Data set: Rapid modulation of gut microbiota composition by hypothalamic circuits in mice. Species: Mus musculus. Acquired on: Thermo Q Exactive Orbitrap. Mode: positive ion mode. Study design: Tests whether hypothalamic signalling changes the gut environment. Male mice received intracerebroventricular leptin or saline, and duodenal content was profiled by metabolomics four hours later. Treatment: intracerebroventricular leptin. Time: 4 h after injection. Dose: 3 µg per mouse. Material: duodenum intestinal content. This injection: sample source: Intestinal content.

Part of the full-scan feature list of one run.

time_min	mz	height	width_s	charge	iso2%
13.70	132.0768	1.6e6	61	1	-
13.70	144.9822	1.0e6	122	-	-
13.70	387.2710	4.9e5	16	-	-
13.70	83.0581	3.9e5	26	-	-
13.70	456.3177	3.3e5	16	1	-
13.70	60.0811	2.9e5	80	-	-
13.70	138.0581	1.9e5	13	-	-
13.70	608.0885	1.8e5	13	-	-
13.70	451.2660	8.2e4	19	-	-
13.70	532.3187	7.3e4	25	-	-
13.70	176.1030	7.1e4	16	-	-
13.70	185.0921	4.4e4	29	-	-
13.70	300.2893	4.2e4	19	-	-
13.75	220.0927	4.4e5	10	-	-
13.75	372.2238	2.1e5	19	-	-
13.75	542.0683	2.0e5	13	-	-
13.75	359.2647	2.0e5	16	-	-
13.75	324.0588	1.5e5	16	-	-
13.75	204.0866	1.1e5	39	-	-
13.75	132.0966	1.1e5	32	-	-
13.75	430.3021	8.0e4	26	-	-
13.75	302.2182	7.3e4	26	-	-
13.75	142.1168	6.4e4	235	-	-
13.75	348.3104	5.3e4	35	-	-
13.75	271.0746	5.2e4	19	-	-
13.75	172.1331	4.6e4	29	-	-
13.75	161.0790	4.5e4	77	-	-
13.75	409.3140	3.5e4	29	-	-
13.80	437.2505	5.1e5	19	1	-
13.80	261.1191	5.0e5	13	-	-
13.80	283.1012	1.6e5	13	-	-
13.80	110.0596	1.1e5	19	-	-
13.80	90.0514	6.9e4	29	-	-
13.80	105.0699	6.8e4	65	-	-
13.80	213.1232	5.3e4	52	-	-
13.80	107.0492	4.4e4	39	-	-
13.80	127.0503	4.4e4	42	-	-
13.80	181.0971	4.2e4	55	-	-
13.80	167.1178	4.0e4	77	-	-
13.80	168.0920	3.7e4	22	-	-
13.80	204.1231	3.6e4	52	-	-
13.80	183.1128	3.3e4	42	-	-
13.86	329.1929	2.7e5	13	-	-
13.86	374.1820	1.6e5	16	-	-
13.86	114.0997	1.5e5	16	-	-
13.86	219.1289	9.0e4	16	-	-
13.86	291.1294	8.1e4	16	-	-
13.86	92.1102	4.8e4	42	-	-
13.86	181.0718	4.0e4	52	-	-
13.91	100.0757	1.6e6	71	-	-
13.91	72.0809	9.8e5	42	-	-
13.96	193.0819	1.2e6	13	-	-
13.96	119.0896	7.4e5	145	-	-
13.96	234.1083	6.7e5	13	-	-
13.96	303.1448	5.4e5	16	-	-
13.96	94.0621	3.6e5	29	1	-
13.96	560.3191	1.4e5	26	-	-
13.96	294.1291	1.1e5	16	-	-
13.96	133.0990	1.1e5	16	-	-
13.96	345.2491	1.0e5	26	-	-
13.96	419.1883	9.4e4	13	-	-
13.96	118.0905	8.7e4	29	-	-
13.96	118.0652	7.6e4	55	-	-
13.96	134.1086	6.7e4	26	-	-
13.96	158.9640	6.5e4	39	-	-
13.96	118.0818	6.5e4	48	-	-
13.96	146.0600	6.3e4	29	-	-
13.96	167.0828	6.0e4	23	-	-
13.96	156.1019	5.9e4	78	-	-
13.96	175.1162	5.8e4	58	-	-
13.96	206.1175	5.6e4	19	-	-
13.96	118.0749	5.4e4	48	-	-
13.96	441.3397	5.0e4	58	-	-
13.96	373.3135	4.6e4	52	-	-
13.96	78.0460	4.4e4	32	-	-
13.96	176.1071	4.0e4	29	-	-
13.96	87.0999	3.6e4	23	-	-
13.96	170.1174	3.5e4	36	-	-
14.02	146.0812	1.1e6	32	-	-
14.02	245.1858	4.8e5	16	-	-
14.02	114.0620	4.6e5	45	-	-
14.02	132.0656	4.4e5	119	-	-
14.02	340.1976	3.3e5	16	-	-
14.02	387.2710	3.0e5	19	-	-
14.02	425.2503	2.8e5	13	-	-
14.02	142.0264	1.4e5	68	-	-
14.02	181.9882	1.2e5	58	-	-
14.02	180.0867	9.4e4	39	-	-
14.02	360.1667	7.5e4	13	-	-
14.02	411.2346	6.9e4	29	-	-
14.02	122.0271	6.0e4	113	-	-
14.02	77.0364	5.5e4	52	-	-
14.02	83.0674	3.3e4	13	-	-
14.02	131.1204	3.2e4	23	-	-
14.07	123.0552	1.2e6	32	-	-
14.07	141.1134	8.7e5	23	-	-
14.07	359.2648	6.2e5	16	1	-
14.07	247.1034	2.6e5	13	-	-
14.07	142.9480	1.1e5	48	-	-
14.07	351.1502	8.7e4	16	-	-
